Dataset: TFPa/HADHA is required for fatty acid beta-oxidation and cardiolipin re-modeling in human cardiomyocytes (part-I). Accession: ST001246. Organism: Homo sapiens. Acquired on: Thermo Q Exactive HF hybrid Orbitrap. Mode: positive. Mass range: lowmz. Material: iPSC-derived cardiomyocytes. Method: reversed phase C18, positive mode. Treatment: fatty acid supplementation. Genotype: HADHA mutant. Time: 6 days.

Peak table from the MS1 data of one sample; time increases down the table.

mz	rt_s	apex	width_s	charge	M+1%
779.5751	379	2.3e5	4	-	-
720.6500	379	1.9e5	3	-	-
196.1800	379	1.8e5	3	-	-
226.9513	379	1.7e5	4	-	-
641.5115	380	2.1e6	4	1	46
757.5917	380	6.4e5	6	1	22
317.1149	380	3.6e5	7	-	-
797.5866	380	3.1e5	4	-	-
435.3219	380	2.0e5	8	-	-
196.1590	380	2.0e5	5	-	-
225.2092	380	1.7e5	5	-	-
274.2742	380	1.6e5	2	-	-
214.0704	381	2.0e5	4	-	-
130.1530	381	1.8e5	8	-	-
279.1523	382	4.6e5	4	-	-
187.1520	382	2.2e5	4	-	-
822.6378	382	1.9e5	4	-	-
862.6296	382	2.0e6	4	1	57
866.6635	382	1.3e6	8	1	53
1156.7687	382	1.0e6	5	1	66
824.5545	382	5.2e5	10	-	-
1134.7856	382	3.3e5	3	1	68
210.1584	382	2.2e5	3	-	-
984.6954	382	1.8e5	2	1	41
188.6405	382	1.7e5	4	-	-
142.0040	383	2.2e5	9	-	-
210.3151	383	1.6e5	11	-	-
1108.7715	384	1.6e5	3	-	-
141.3888	384	1.1e6	5	-	-
141.6396	384	4.1e5	5	-	-
1130.7537	384	3.6e5	4	1	64
282.2803	384	2.9e5	7	-	-
163.1648	384	2.7e5	5	-	-
1154.1126	384	2.7e5	4	-	-
669.6967	384	2.0e5	4	-	-
777.5596	384	1.4e6	5	-	-
624.6413	384	8.8e5	5	1	50
214.1018	384	8.7e5	12	-	-
141.3924	384	7.2e5	5	-	-
135.0837	384	5.0e5	14	-	-
566.6221	384	2.9e5	4	-	-
310.3124	384	2.7e5	4	-	-
130.1640	384	2.2e5	9	-	-
820.6193	384	1.6e5	2	-	-
1130.1260	385	1.4e6	4	1	86
798.5391	385	7.0e5	5	1	60
129.1022	385	5.9e5	10	-	-
796.6195	385	5.0e5	8	1	54
603.5220	385	3.9e5	4	1	45
166.0975	385	3.2e5	30	-	-
141.6431	385	2.4e5	5	-	-
214.0698	385	2.2e5	3	-	-
609.6041	385	1.9e6	4	-	-
638.6556	385	1.8e6	5	1	40
1152.1076	385	8.8e5	4	1	98
637.5596	385	4.6e5	5	-	-
768.5900	385	3.6e5	4	1	52
680.7028	385	2.9e5	5	1	68
198.1766	385	2.7e5	11	-	-
517.4730	385	2.4e5	4	-	-
548.5036	385	1.6e5	4	1	52
641.5112	386	9.9e5	5	1	45
623.6195	386	3.5e5	6	-	-
664.5860	386	2.4e5	3	-	-
657.4854	386	1.6e5	3	-	-
188.0547	386	4.3e5	27	-	-
794.5670	386	2.8e5	5	-	-
226.9513	386	2.1e5	5	-	-
790.5629	386	1.6e5	4	-	-
214.1013	387	8.3e5	7	-	-
214.9543	387	2.0e5	2	-	-
748.5224	387	4.9e5	4	1	41
124.0870	387	4.0e5	42	-	-
214.1086	387	2.7e5	4	-	-
464.3732	387	2.5e5	7	1	30
216.9226	387	2.0e5	5	-	-
213.2299	387	1.9e5	2	-	-
259.1473	387	1.7e5	20	-	-
413.2660	387	1.5e6	7	1	34
726.5411	387	1.0e6	4	1	42
214.0705	387	2.2e5	6	-	-
187.0616	388	7.4e5	27	-	-
214.0740	388	5.0e5	57	-	-
804.5864	388	1.8e5	4	-	-
783.6089	388	4.8e5	5	-	-
437.3454	388	4.3e5	6	-	-
435.3217	388	2.4e5	5	-	-
211.1935	388	2.2e5	3	-	-
491.4432	388	2.0e5	3	-	-
225.2091	388	1.9e5	6	-	-
153.1386	388	1.8e5	12	-	-
667.5271	389	6.1e5	4	1	47
338.2325	389	3.7e5	7	1	17
325.2203	389	9.1e5	19	-	-
492.4044	389	7.5e5	8	-	-
187.0575	389	4.1e5	28	-	-
317.1148	389	3.7e5	7	-	-
323.1965	389	3.2e5	6	-	-
352.2482	390	7.1e5	26	1	22
774.5380	390	7.1e5	3	1	36
662.5717	390	5.7e5	5	1	63
994.7163	390	4.2e5	3	1	55
850.6717	390	2.3e5	3	1	42
279.1451	390	2.1e5	6	-	-
752.5562	390	2.1e6	4	1	50
568.5662	390	2.7e5	4	-	-
447.3468	390	2.1e5	8	-	-
824.6524	391	6.7e5	5	1	58
733.5863	391	3.3e5	5	-	-
800.6524	392	1.5e6	5	1	53
836.1677	392	6.3e5	6	1	17
769.5938	392	2.8e5	5	-	-
814.7571	392	6.2e5	3	-	-
214.1002	392	7.7e5	12	-	-
786.0675	392	2.2e5	3	-	-
577.5669	392	1.9e5	3	-	-
203.4235	393	1.6e6	4	-	-
184.0733	393	1.6e6	4	-	-
203.6680	393	1.4e6	4	-	-
706.5746	393	1.0e6	4	1	36
203.6742	393	7.9e5	4	-	-
838.6754	393	4.7e5	7	-	-
866.6628	393	3.9e5	5	1	48
124.9998	393	2.7e5	4	-	-
756.5899	393	1.8e6	10	-	-
768.5901	393	6.2e5	4	-	-
842.7920	393	2.7e5	4	-	-
203.9247	393	1.9e5	6	-	-
196.9194	394	5.0e5	5	-	-
806.6060	394	4.4e5	4	1	57
824.6139	394	3.7e5	4	-	-
196.9135	394	8.3e5	5	-	-
820.5824	394	7.8e5	7	1	55
851.6376	394	6.3e5	7	1	52
197.1645	394	3.9e5	4	-	-
304.2128	394	3.8e5	4	-	-
151.0275	394	2.0e5	1	-	-
822.6582	395	8.2e5	4	2	66
825.6200	395	3.2e5	5	-	-
903.6527	395	2.9e5	4	-	-
142.0040	395	2.6e5	7	-	-
198.1767	396	2.9e5	10	-	-
636.5561	396	1.1e6	3	1	38
1147.3268	396	8.6e5	4	1	99
1146.3256	396	7.2e5	4	-	-
839.7010	396	4.6e5	5	1	64
893.6246	396	3.7e5	2	1	54
810.1529	396	3.1e5	4	-	-
618.5457	396	1.8e5	4	-	-
877.6377	396	1.7e5	2	-	-
838.6297	397	1.2e6	3	1	52
826.6662	397	5.7e5	5	1	48
644.5611	397	4.9e5	5	1	52
812.6140	397	4.7e5	3	-	-
624.6408	397	2.7e5	4	1	48
867.6097	397	2.7e5	3	-	-
824.6530	397	1.3e6	5	1	51
641.5116	397	9.2e5	3	1	40
757.5938	397	8.6e5	5	1	28
601.5641	397	4.2e5	4	1	43
581.5891	397	2.8e5	4	-	-
361.2736	397	2.3e5	4	-	-
664.5824	397	1.7e5	2	-	-
649.5174	398	4.6e5	5	1	45
666.6873	398	7.4e5	4	1	54
135.0838	398	4.9e5	11	-	-
130.1612	398	4.4e5	10	-	-
680.7032	398	3.1e5	4	-	-
130.1531	398	1.6e5	2	-	-
580.5857	399	1.1e6	4	-	-
531.4765	399	6.7e5	4	1	37
778.5724	399	5.5e5	5	1	47
604.5664	399	5.0e5	4	1	35
688.5875	399	3.2e5	5	1	54
590.5507	399	2.6e5	4	1	48
214.0320	399	1.8e5	5	-	-
196.1796	399	1.7e5	5	-	-
632.5978	399	9.3e5	4	1	47
419.3518	399	9.2e5	4	1	21
618.5820	399	9.2e5	5	1	45
569.4333	399	8.2e5	4	1	44
575.5149	399	4.7e5	5	-	-
693.5430	399	3.3e5	5	1	59
137.1233	399	3.3e5	4	-	-
214.0706	399	2.3e5	6	-	-
800.5536	399	2.0e5	4	1	55
788.6188	399	1.9e5	4	-	-
842.6635	400	1.5e6	5	1	52
553.4592	400	1.4e6	4	1	40
662.5719	400	1.2e6	6	1	41
492.4406	400	2.7e5	4	-	-
137.1266	400	1.9e5	4	-	-
864.6447	400	1.9e5	6	1	79
149.0164	400	1.7e5	6	-	-
704.6166	400	3.3e5	4	1	49
682.6345	400	2.8e5	5	-	-
210.3129	400	1.7e5	11	-	-
152.0473	401	2.9e5	122	-	-
846.6259	401	2.4e5	9	-	-
130.1533	401	1.8e5	12	-	-
196.1591	402	1.9e5	7	-	-
625.5165	402	1.8e5	4	-	-
656.6187	402	2.4e5	6	-	-
269.2264	402	1.6e5	3	-	-
586.5406	403	1.8e6	4	1	40
436.3419	403	1.3e6	26	-	-
216.9227	403	3.4e5	10	-	-
1160.0027	403	2.8e5	3	1	82
579.2929	403	1.9e5	5	-	-
303.1469	403	1.7e5	4	-	-
607.4698	403	2.9e5	4	1	47
551.5036	403	2.8e5	4	-	-
670.6338	403	2.0e5	4	1	52
649.4541	404	1.7e5	3	-	-
666.6873	404	2.2e6	4	1	53
601.5643	404	1.2e6	4	1	43
614.5715	404	4.0e5	3	-	-
651.5323	404	3.8e5	4	1	49
537.3949	404	2.0e5	7	-	-
652.6714	404	1.9e5	3	1	50
196.1804	404	1.8e5	7	-	-
338.3417	404	1.6e5	22	-	-
325.2204	405	9.4e5	105	-	-
680.7030	405	9.2e5	4	1	48
826.6682	405	8.1e5	5	1	46
624.6411	405	8.0e5	4	1	46
1186.0172	405	4.4e5	3	1	68
646.5767	405	2.8e5	3	1	45
826.5701	405	2.1e5	4	-	-
629.5501	405	2.1e5	3	-	-
623.6200	405	1.9e5	3	-	-
135.0838	405	5.2e5	34	-	-
130.1613	405	4.6e5	4	-	-
130.1649	405	2.5e5	3	-	-
634.4888	406	3.3e5	5	-	-
668.6161	406	2.6e5	8	1	44
895.6634	406	2.2e5	4	-	-
313.2736	406	7.9e5	7	-	-
758.2217	406	6.3e5	4	1	69
675.4706	406	3.8e5	5	1	42
214.0705	407	2.9e5	7	-	-
640.5863	407	1.8e6	7	1	41
682.6345	407	6.9e5	5	1	44
645.5449	407	3.5e5	3	-	-
868.6787	407	3.0e5	7	-	-
808.6206	407	1.6e5	4	-	-
690.6042	407	1.7e6	5	1	49
577.5185	407	1.1e6	5	1	36
815.6997	407	9.9e5	5	1	52
633.4856	407	7.7e5	5	-	-
683.5012	407	7.1e5	5	1	45
696.6504	407	6.4e5	5	1	48
595.5295	407	3.7e5	5	-	-
750.5582	407	3.2e5	7	-	-
646.5476	407	2.4e5	3	-	-
837.6809	407	2.4e5	6	1	68
304.2091	407	1.8e5	4	-	-
314.2772	407	1.7e5	5	-	-
129.1022	408	7.1e5	79	-	-
746.6660	408	4.8e5	5	1	60
341.3051	408	4.0e5	4	1	18
796.5831	408	4.0e5	5	1	55
654.6033	408	1.8e5	6	-	-
818.5641	408	1.8e5	3	-	-
693.5432	408	6.9e5	4	1	53
732.6499	408	5.3e5	5	1	49
718.6341	408	2.3e5	4	1	47
774.6007	409	1.3e6	6	1	46
339.2893	409	8.0e5	7	-	-
688.5877	409	6.4e5	5	-	-
689.5880	409	4.9e5	5	-	-
552.5713	409	6.2e5	5	1	42
789.6840	409	3.3e5	5	1	62
464.3733	409	3.0e5	26	-	-
210.0583	409	1.9e5	16	-	-
301.1945	410	2.0e5	4	-	-
810.6824	410	7.9e5	4	1	49
832.6639	410	2.0e6	4	1	57
722.6661	410	4.1e5	5	1	51
665.5824	410	3.8e5	7	-	-
124.0870	410	3.6e5	6	-	-
493.4081	410	3.1e5	17	1	15
602.5870	410	2.2e5	3	-	-
695.7024	410	2.1e5	3	1	50
340.2933	410	2.0e5	7	-	-
694.6344	410	1.8e5	3	-	-
196.1593	410	1.8e5	13	-	-
806.6480	411	2.1e6	3	1	44
616.5639	411	2.0e6	4	1	43
666.6043	411	1.5e6	4	1	41
576.5714	411	1.1e6	4	1	51
826.5701	411	1.1e6	6	1	49
236.1676	411	8.3e5	20	1	15
620.5977	411	8.2e5	4	1	50
479.3926	411	8.0e5	25	-	-
603.5345	411	7.0e5	3	1	40
784.6652	411	6.6e5	4	1	57
659.5016	411	5.2e5	5	1	51
642.5794	411	5.2e5	4	1	52
681.6867	411	5.1e5	4	1	63
708.6505	411	4.8e5	4	1	52
800.6163	411	3.9e5	5	1	49
827.7012	411	3.9e5	4	1	58
371.2404	411	3.5e5	12	-	-
532.4393	411	3.3e5	13	-	-
621.5456	411	2.7e5	4	-	-
190.0499	411	1.6e5	12	-	-
279.1524	412	5.3e5	6	-	-
579.5904	413	5.8e5	4	1	21
884.5284	413	2.4e5	5	1	68
196.1793	413	1.8e5	5	-	-
353.2518	413	1.8e5	14	-	-
437.3455	414	3.9e5	28	-	-
800.6524	414	2.8e5	6	-	-
578.5872	414	1.4e6	4	-	-
801.6859	414	1.2e6	5	1	58
823.6669	414	3.4e5	4	1	57
665.6919	414	2.7e5	4	-	-
130.1531	414	1.8e5	3	-	-
646.6135	414	2.1e6	5	-	-
600.5689	414	3.4e5	4	1	34
670.6018	414	3.2e5	4	-	-
733.7189	414	3.2e5	4	1	56
833.7107	414	1.7e5	4	1	63
628.6026	415	4.6e5	5	1	45
130.1532	415	1.8e5	6	-	-
149.0164	415	1.8e5	7	-	-
826.6683	415	1.7e5	5	-	-
668.5953	416	2.1e6	5	1	43
647.6169	416	9.4e5	5	1	24
196.1796	417	1.6e5	10	-	-
642.5797	417	5.4e5	4	1	41
785.6248	417	4.1e5	4	-	-
806.6032	417	3.7e5	4	1	34
435.3218	417	3.2e5	16	-	-
303.1469	417	2.1e5	11	-	-
828.5840	417	1.9e5	3	-	-
670.5466	417	1.8e5	4	-	-
429.2402	418	2.0e5	8	1	24
214.1088	418	2.6e5	3	-	-
802.6676	420	2.5e5	5	-	-
776.6518	420	1.7e5	4	1	25
214.1479	420	1.7e5	11	-	-
132.1382	420	7.1e5	62	-	-
130.1658	420	2.1e5	2	-	-
537.3945	420	1.9e5	10	-	-
144.1747	421	6.5e5	63	-	-
130.1614	421	4.0e5	5	-	-
130.1533	421	1.7e5	4	-	-
230.1402	421	3.7e5	202	-	-
214.0309	421	2.1e5	3	-	-
206.8939	421	2.0e5	7	-	-
214.0704	422	2.8e5	5	-	-
531.4882	422	2.0e5	5	-	-
217.9684	422	2.0e5	2	-	-
210.3152	422	1.9e5	5	-	-
218.9197	423	2.6e5	4	-	-
651.5324	424	1.8e5	3	-	-
618.5889	424	1.7e5	2	-	-
668.6939	424	1.6e5	4	-	-
708.7343	425	2.1e5	4	-	-
148.6512	425	1.8e5	4	-	-
631.5538	425	3.7e5	6	-	-
664.5877	425	1.2e6	5	1	45
148.3965	425	6.9e5	5	-	-
1186.1882	425	6.5e5	4	1	96
148.4004	425	3.9e5	5	-	-
310.3128	425	3.4e5	4	-	-
148.6474	425	2.8e5	5	-	-
669.5431	426	1.4e6	6	1	45
666.6873	426	1.1e6	5	1	48
637.6355	426	1.1e6	5	-	-
652.6738	426	4.6e5	6	1	64
651.6512	426	2.7e5	7	-	-
142.9964	426	1.8e5	10	-	-
893.7311	426	2.0e5	5	-	-
732.5901	426	1.7e5	5	-	-
632.5574	427	1.8e5	4	-	-
758.6060	428	1.6e6	5	1	47
780.5879	428	6.2e5	5	1	53
802.5701	428	4.4e5	5	1	42
688.6217	428	3.9e5	4	1	56
666.6393	428	3.8e5	5	1	55
198.1767	428	2.9e5	6	-	-
130.1533	428	1.8e5	5	-	-
695.5590	429	7.9e5	4	1	47
690.6033	429	5.9e5	4	-	-
130.1613	429	4.8e5	14	-	-
579.2929	429	3.4e5	7	-	-
429.2402	429	1.8e5	6	-	-
342.1677	429	1.6e5	3	-	-
196.1796	429	1.9e5	3	-	-
656.5947	429	1.6e5	4	1	35
164.9205	430	2.0e5	17	-	-
214.9528	430	2.0e5	3	-	-
151.0275	430	1.7e5	7	-	-
432.2382	430	1.6e5	6	-	-
519.4746	430	3.6e5	4	1	42
213.2317	430	2.0e5	3	-	-
634.6132	430	1.8e5	4	1	27
